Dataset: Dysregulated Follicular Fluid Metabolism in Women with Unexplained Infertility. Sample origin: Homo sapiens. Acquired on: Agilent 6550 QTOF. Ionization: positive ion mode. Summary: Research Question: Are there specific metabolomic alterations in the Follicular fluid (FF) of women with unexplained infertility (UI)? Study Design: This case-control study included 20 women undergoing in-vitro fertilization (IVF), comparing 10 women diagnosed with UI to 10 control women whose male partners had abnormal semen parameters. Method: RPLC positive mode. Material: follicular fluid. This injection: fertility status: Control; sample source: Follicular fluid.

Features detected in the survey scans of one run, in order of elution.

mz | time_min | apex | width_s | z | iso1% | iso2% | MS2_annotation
834.5966 | 11.42 | 1.8e5 | 27 | 1 | 47 | - |
746.6003 | 11.42 | 4.7e4 | 33 | 1 | 42 | 17 |
832.5780 | 11.42 | 3.7e4 | 40 | 1 | 48 | - | C46H84NNaO8P+
818.5999 | 11.42 | 1.4e4 | 30 | 1 | 52 | - |
812.6127 | 11.47 | 8.5e5 | 26 | 1 | 43 | 17 |
785.6478 | 11.47 | 2.3e5 | 24 | - | - | - |
836.6118 | 11.47 | 1.7e5 | 24 | 1 | 47 | - |
796.6161 | 11.47 | 1.6e5 | 26 | 1 | 41 | 20 |
522.5582 | 11.47 | 7.2e4 | 24 | 1 | 41 | - |
504.5101 | 11.47 | 4.9e4 | 24 | 1 | 36 | - |
772.6129 | 11.47 | 3.5e4 | 18 | - | - | - |
820.6153 | 11.47 | 2.9e4 | 26 | 1 | 50 | - |
811.6626 | 11.53 | 4.8e5 | 26 | 1 | 77 | - |
787.6621 | 11.53 | 4.5e5 | 18 | 1 | 53 | - |
838.6261 | 11.53 | 9.3e4 | 18 | 1 | 44 | 14 |
822.6319 | 11.53 | 5.1e4 | 24 | 1 | 50 | - | C48H88NO7P [M+H]+
773.6428 | 11.53 | 3.0e4 | 27 | - | - | - |
684.6095 | 11.53 | 2.1e4 | 29 | 1 | 43 | - |
813.6802 | 11.57 | 8.4e5 | 24 | 1 | 50 | 26 | SM 42:2;O2, C47H93N2O6P [M+H]+
550.5890 | 11.57 | 9.9e4 | 18 | 1 | 41 | - |
799.6643 | 11.57 | 8.7e4 | 21 | 1 | 52 | - | SM 41:2;O2, C46H91N2O6P [M+H]+
532.5415 | 11.57 | 6.4e4 | 18 | - | - | - |
550.6212 | 11.57 | 5.5e4 | 18 | 1 | 37 | - |
712.6411 | 11.57 | 4.3e4 | 18 | 1 | 43 | 12 |
824.6477 | 11.57 | 3.8e4 | 21 | 1 | 48 | - |
848.6472 | 11.57 | 2.7e4 | 18 | 1 | 48 | - |
833.6439 | 11.57 | 1.6e4 | 29 | - | - | - |
801.6794 | 11.63 | 9.8e4 | 22 | 1 | 45 | 12 |
740.6716 | 11.63 | 5.7e4 | 15 | 1 | 45 | - |
835.6587 | 11.63 | 4.6e4 | 27 | - | - | - |
766.6865 | 11.63 | 3.2e4 | 15 | 1 | 51 | - |
850.6630 | 11.63 | 3.0e4 | 22 | 1 | 57 | - |
790.6792 | 11.63 | 1.9e4 | 15 | 1 | 34 | - |
754.6864 | 11.63 | 1.8e4 | 15 | 1 | 46 | - |
383.3965 | 11.63 | 1.5e4 | 18 | - | - | - |
820.7340 | 11.67 | 1.2e5 | 15 | 1 | 53 | - |
794.7181 | 11.67 | 9.0e4 | 12 | 1 | 46 | - |
796.7330 | 11.67 | 8.0e4 | 15 | 1 | 43 | 13 |
808.7332 | 11.67 | 7.0e4 | 15 | 1 | 53 | - |
768.7023 | 11.67 | 6.7e4 | 15 | 1 | 44 | 12 |
810.7471 | 11.67 | 6.5e4 | 12 | - | - | - |
782.7191 | 11.67 | 4.7e4 | 12 | 1 | 45 | - |
792.7023 | 11.67 | 4.2e4 | 15 | 1 | 50 | - |
692.6287 | 11.67 | 3.7e4 | 15 | 1 | 53 | - |
806.7185 | 11.67 | 3.7e4 | 12 | 1 | 55 | - |
818.7166 | 11.67 | 3.6e4 | 12 | 1 | 53 | - |
780.7024 | 11.67 | 3.1e4 | 15 | 1 | 49 | - |
844.7329 | 11.67 | 2.7e4 | 15 | 1 | 55 | - |
832.7330 | 11.67 | 2.0e4 | 15 | 1 | 56 | - |
876.6808 | 11.67 | 1.9e4 | 30 | - | - | - |
716.6277 | 11.67 | 1.6e4 | 12 | - | - | - |
694.6463 | 11.72 | 3.9e5 | 15 | 1 | 47 | - |
718.6460 | 11.72 | 2.8e5 | 15 | 1 | 51 | 14 |
299.1374 | 11.72 | 2.6e5 | 47 | 1 | 18 | - |
585.2673 | 11.72 | 2.5e5 | 51 | 1 | 32 | 6 |
822.7491 | 11.72 | 1.5e5 | 12 | 1 | 52 | - |
846.7494 | 11.72 | 1.3e5 | 15 | 1 | 53 | - |
824.7628 | 11.72 | 6.9e4 | 17 | 1 | 42 | 12 |
836.7637 | 11.72 | 6.5e4 | 15 | 1 | 52 | - |
834.7489 | 11.72 | 6.2e4 | 12 | 1 | 55 | - |
367.3332 | 11.72 | 5.8e4 | 17 | 1 | 30 | - |
870.7463 | 11.72 | 3.4e4 | 15 | 1 | 56 | - |
680.6283 | 11.72 | 3.1e4 | 17 | 1 | 47 | - |
690.6129 | 11.72 | 2.4e4 | 15 | 1 | 53 | - |
704.6283 | 11.72 | 2.0e4 | 15 | 1 | 51 | - |
894.8487 | 11.72 | 1.6e4 | 15 | 1 | 52 | - |
538.5848 | 11.72 | 1.5e4 | 21 | 1 | 37 | - |
827.6967 | 11.72 | 1.4e4 | 27 | 1 | 71 | - |
521.4518 | 11.72 | 1.4e4 | 18 | 1 | 32 | - |
848.7655 | 11.77 | 2.4e5 | 17 | 1 | 51 | - |
872.7652 | 11.77 | 1.7e5 | 17 | 1 | 56 | - |
898.7800 | 11.77 | 1.3e5 | 19 | 1 | 57 | - |
533.5251 | 11.77 | 1.0e5 | 17 | 1 | 33 | 7 |
666.6133 | 11.77 | 5.3e4 | 33 | 1 | 46 | 16 |
862.7796 | 11.77 | 5.1e4 | 21 | 1 | 55 | - |
695.5690 | 11.77 | 4.6e4 | 17 | 1 | 53 | 17 |
860.7665 | 11.77 | 3.2e4 | 27 | 1 | 55 | - |
838.7789 | 11.77 | 2.9e4 | 294 | 1 | 50 | 16 |
896.7642 | 11.77 | 2.8e4 | 21 | 1 | 64 | - |
523.4675 | 11.77 | 2.5e4 | 17 | 1 | 34 | - |
161.1311 | 11.77 | 2.0e4 | 28 | - | - | - |
851.6978 | 11.77 | 1.7e4 | 12 | - | - | - |
105.0690 | 11.77 | 1.6e4 | 33 | - | - | - |
147.1159 | 11.77 | 1.6e4 | 27 | - | - | - |
537.4841 | 11.77 | 1.5e4 | 21 | 1 | 33 | - |
573.4840 | 11.77 | 1.4e4 | 19 | 1 | 38 | - |
829.7175 | 11.77 | 1.4e4 | 16 | 1 | 52 | - |
922.7804 | 11.77 | 1.3e4 | 16 | 1 | 62 | - |
369.3497 | 11.83 | 2.3e6 | 25 | 1 | 27 | 3 |
900.7977 | 11.83 | 5.7e5 | 21 | 1 | 63 | - |
874.7818 | 11.83 | 4.8e5 | 21 | 1 | 55 | - |
850.7802 | 11.83 | 1.8e5 | 25 | 1 | 47 | - |
671.5696 | 11.83 | 1.2e5 | 25 | 1 | 46 | 23 |
924.7958 | 11.83 | 1.0e5 | 19 | 1 | 61 | - |
855.7368 | 11.83 | 5.4e4 | 18 | 1 | 58 | - |
315.2294 | 11.83 | 4.3e4 | 75 | 1 | 22 | - |
549.4835 | 11.83 | 4.2e4 | 19 | 1 | 38 | - |
877.7187 | 11.83 | 4.0e4 | 19 | 1 | 74 | - |
886.7803 | 11.83 | 3.2e4 | 21 | 1 | 54 | - |
853.7188 | 11.83 | 3.1e4 | 21 | 1 | 59 | - |
552.6026 | 11.83 | 2.1e4 | 19 | 1 | 38 | - |
599.4984 | 11.83 | 2.0e4 | 16 | 1 | 38 | - |
243.2088 | 11.83 | 1.8e4 | 25 | - | - | - |
649.5869 | 11.83 | 1.8e4 | 21 | 1 | 44 | 23 |
257.2244 | 11.83 | 1.5e4 | 25 | - | - | - |
912.7921 | 11.83 | 1.4e4 | 25 | 1 | 64 | - |
902.8127 | 11.87 | 1.4e6 | 25 | 1 | 59 | - |
876.7975 | 11.87 | 6.4e5 | 25 | 1 | 59 | - |
926.8116 | 11.87 | 2.4e5 | 22 | 1 | 59 | - |
601.5150 | 11.87 | 9.7e4 | 18 | 1 | 35 | - |
879.7357 | 11.87 | 9.5e4 | 18 | 1 | 54 | - |
575.4993 | 11.87 | 9.0e4 | 18 | 1 | 36 | - |
888.7955 | 11.87 | 7.2e4 | 22 | 1 | 56 | - |
857.7527 | 11.87 | 6.5e4 | 15 | 1 | 53 | - |
551.4991 | 11.87 | 6.0e4 | 22 | 1 | 35 | 7 |
864.7946 | 11.87 | 3.8e4 | 42 | 1 | 52 | - |
561.5536 | 11.87 | 3.1e4 | 18 | 1 | 36 | - |
914.8093 | 11.87 | 2.4e4 | 22 | 1 | 58 | - |
950.8091 | 11.87 | 2.3e4 | 25 | 1 | 64 | - |
566.6173 | 11.87 | 1.5e4 | 22 | 1 | 36 | - |
878.8117 | 11.92 | 4.2e5 | 25 | 1 | 52 | 17 |
928.8277 | 11.92 | 3.7e5 | 22 | 1 | 58 | - |
577.5154 | 11.92 | 2.0e5 | 19 | 1 | 35 | 11 |
603.5304 | 11.92 | 1.0e5 | 19 | 1 | 38 | 18 |
881.7511 | 11.92 | 8.0e4 | 19 | 1 | 52 | - |
580.6347 | 11.92 | 4.3e4 | 19 | 1 | 40 | - |
859.7666 | 11.92 | 3.3e4 | 16 | - | - | - |
905.7532 | 11.92 | 2.9e4 | 13 | 1 | 58 | - |
885.7795 | 11.92 | 1.4e4 | 18 | - | - | - |
904.8277 | 11.98 | 1.4e6 | 21 | 1 | 54 | 21 |
890.8106 | 11.98 | 7.5e4 | 25 | 1 | 57 | - |
952.8246 | 11.98 | 3.8e4 | 25 | 1 | 58 | - |
916.8251 | 11.98 | 3.8e4 | 21 | 1 | 54 | - |
690.7793 | 11.98 | 3.0e4 | 13 | 1 | 58 | - |
907.7662 | 11.98 | 2.6e4 | 18 | 1 | 57 | - |
732.7912 | 11.98 | 1.5e4 | 18 | 1 | 60 | - |
930.8431 | 12.03 | 4.2e5 | 21 | 1 | 58 | - |
718.8113 | 12.03 | 8.5e4 | 13 | 1 | 52 | - |
954.8396 | 12.03 | 3.9e4 | 18 | 1 | 53 | - |
608.6656 | 12.03 | 3.8e4 | 18 | 1 | 40 | 13 |
918.8392 | 12.03 | 3.1e4 | 25 | 1 | 57 | - |
956.8541 | 12.03 | 2.2e4 | 22 | 1 | 49 | - |
282.2774 | 12.03 | 2.1e4 | 313 | 1 | 22 | - | C18H36NO+
622.6810 | 12.03 | 1.6e4 | 18 | 1 | 50 | - |
746.8426 | 12.09 | 1.0e5 | 12 | 1 | 51 | - |
760.8237 | 12.09 | 2.4e4 | 19 | 1 | 56 | 20 |
958.8708 | 12.09 | 1.7e4 | 19 | 1 | 58 | - |
650.7120 | 12.09 | 1.6e4 | 16 | 1 | 47 | - |
696.6553 | 12.13 | 5.0e4 | 51 | 1 | 33 | 9 |
774.8726 | 12.13 | 4.1e4 | 13 | 1 | 56 | - |
584.2578 | 12.13 | 2.9e4 | 69 | - | - | - |
664.7278 | 12.13 | 2.0e4 | 20 | 1 | 50 | - |
936.8862 | 12.13 | 1.5e4 | 26 | 1 | 56 | - |
960.8863 | 12.13 | 1.4e4 | 20 | 1 | 59 | - |
692.7588 | 12.18 | 1.9e4 | 16 | 1 | 49 | - |
962.9040 | 12.18 | 1.6e4 | 20 | 1 | 58 | 88 |
321.3126 | 12.18 | 1.4e4 | 73 | 1 | 26 | - |
310.3082 | 12.24 | 2.6e4 | 294 | 1 | 22 | - |
338.3401 | 12.31 | 4.6e5 | 128 | 1 | 22 | 3 |
537.5323 | 12.31 | 1.5e5 | 309 | 1 | 35 | - | C34H69N2O2+
565.5632 | 12.31 | 1.3e5 | 288 | 1 | 36 | 7 |
284.2927 | 12.31 | 2.4e4 | 52 | - | - | - |
593.5935 | 12.31 | 2.1e4 | 316 | 1 | 48 | - | C38H77N2O2+
663.4490 | 12.31 | 2.1e4 | 305 | 1 | 50 | 15 |
421.3145 | 12.36 | 4.8e4 | 125 | 1 | 25 | - |
149.0224 | 12.36 | 2.5e4 | 300 | - | - | - |
544.4530 | 12.36 | 2.1e4 | 287 | 1 | 37 | - |
656.5781 | 12.36 | 1.9e4 | 279 | 1 | 46 | - |
628.5480 | 12.36 | 1.6e4 | 279 | 1 | 41 | - |
572.4851 | 12.42 | 1.4e4 | 285 | - | - | - |
482.9506 | 12.48 | 3.0e4 | 22 | 2 | 64 | - |
391.2815 | 12.48 | 2.5e4 | 289 | 1 | 26 | 11 |
419.3124 | 12.48 | 1.6e4 | 287 | 1 | 33 | - |
684.6094 | 12.53 | 2.3e4 | 275 | 1 | 43 | 15 |
464.3701 | 12.60 | 3.6e4 | 285 | - | - | - |
158.1527 | 12.66 | 3.7e4 | 304 | - | - | - |
436.3390 | 12.78 | 5.2e4 | 282 | 1 | 28 | - |
460.2660 | 12.78 | 2.9e4 | 312 | - | - | - | C26H38NO6+
712.6403 | 12.78 | 1.9e4 | 272 | - | - | - |
740.6712 | 12.78 | 1.3e4 | 272 | - | - | - |
708.5071 | 13.58 | 6.2e4 | 273 | - | - | - |
611.6233 | 14.18 | 2.6e4 | 262 | - | - | - |
638.6508 | 14.18 | 1.5e4 | 262 | - | - | - |
583.5922 | 14.54 | 2.5e4 | 262 | - | - | - |
709.5100 | 14.60 | 2.8e4 | 273 | 1 | 25 | - |
582.5894 | 16.20 | 6.4e4 | 268 | - | - | - |
610.6205 | 16.25 | 6.6e4 | 262 | - | - | - | C38H80N3O2+
520.3494 | 16.48 | 2.1e4 | 238 | 1 | 34 | - |
383.3970 | 16.68 | 1.1e5 | 27 | 1 | 25 | 4 |
585.2662 | 16.68 | 6.4e4 | 22 | 1 | 30 | 6 |
299.1371 | 16.68 | 4.8e4 | 22 | 1 | 20 | - |
274.2720 | 16.68 | 3.4e4 | 48 | 1 | 20 | - |
584.2581 | 16.68 | 2.7e4 | 18 | - | - | - |
324.2145 | 16.68 | 1.9e4 | 289 | 1 | 24 | - |
407.2666 | 16.68 | 1.6e4 | 287 | 1 | 28 | - |
304.2980 | 16.77 | 3.5e4 | 240 | 1 | 24 | - |
127.0989 | 16.77 | 3.4e4 | 261 | - | - | - |
758.5646 | 16.77 | 1.9e4 | 18 | 1 | 42 | - | PC 34:2, C42H80NO8P [M+H]+
609.2763 | 16.77 | 1.8e4 | 28 | 1 | 34 | 10 |
332.3286 | 16.77 | 1.5e4 | 244 | 1 | 26 | - |
368.4225 | 16.83 | 1.9e4 | 31 | 1 | 28 | - |
496.3365 | 16.92 | 7.7e4 | 22 | 1 | 25 | 4 | LPC 16:0, C24H50NO7P [M+H]+
520.3369 | 16.92 | 3.7e4 | 22 | 1 | 34 | - |
343.2929 | 16.92 | 3.3e4 | 25 | 1 | 19 | - | C19H39N2O3+
284.3292 | 16.92 | 2.8e4 | 28 | 1 | 18 | - |
240.2304 | 16.92 | 2.2e4 | 25 | 1 | 18 | - |
150.1115 | 16.92 | 2.1e4 | 22 | - | - | - |
544.3355 | 16.92 | 1.9e4 | 22 | 1 | 30 | - | LPC 20:4, C28H50NO7P [M+H]+
371.3243 | 16.92 | 1.8e4 | 25 | 1 | 22 | - |
522.3502 | 16.92 | 1.3e4 | 22 | 1 | 28 | - |
102.1270 | 16.99 | 9.9e4 | 115 | 1 | 7 | - |
143.0007 | 16.99 | 3.2e4 | 55 | - | - | - |
108.0803 | 16.99 | 2.5e4 | 43 | 1 | 9 | - |
129.9929 | 16.99 | 1.3e4 | 55 | - | - | - |
102.0908 | 17.09 | 1.4e4 | 25 | - | - | - |
104.1064 | 17.19 | 2.2e4 | 25 | 1 | 7 | - |
129.0996 | 17.28 | 1.6e4 | 52 | 1 | 9 | - |
144.1007 | 17.28 | 1.3e4 | 38 | 1 | 11 | - |
113.1064 | 17.43 | 2.6e4 | 12 | 1 | 6 | - |
179.0646 | 17.58 | 1.9e4 | 35 | 1 | 11 | 15 |
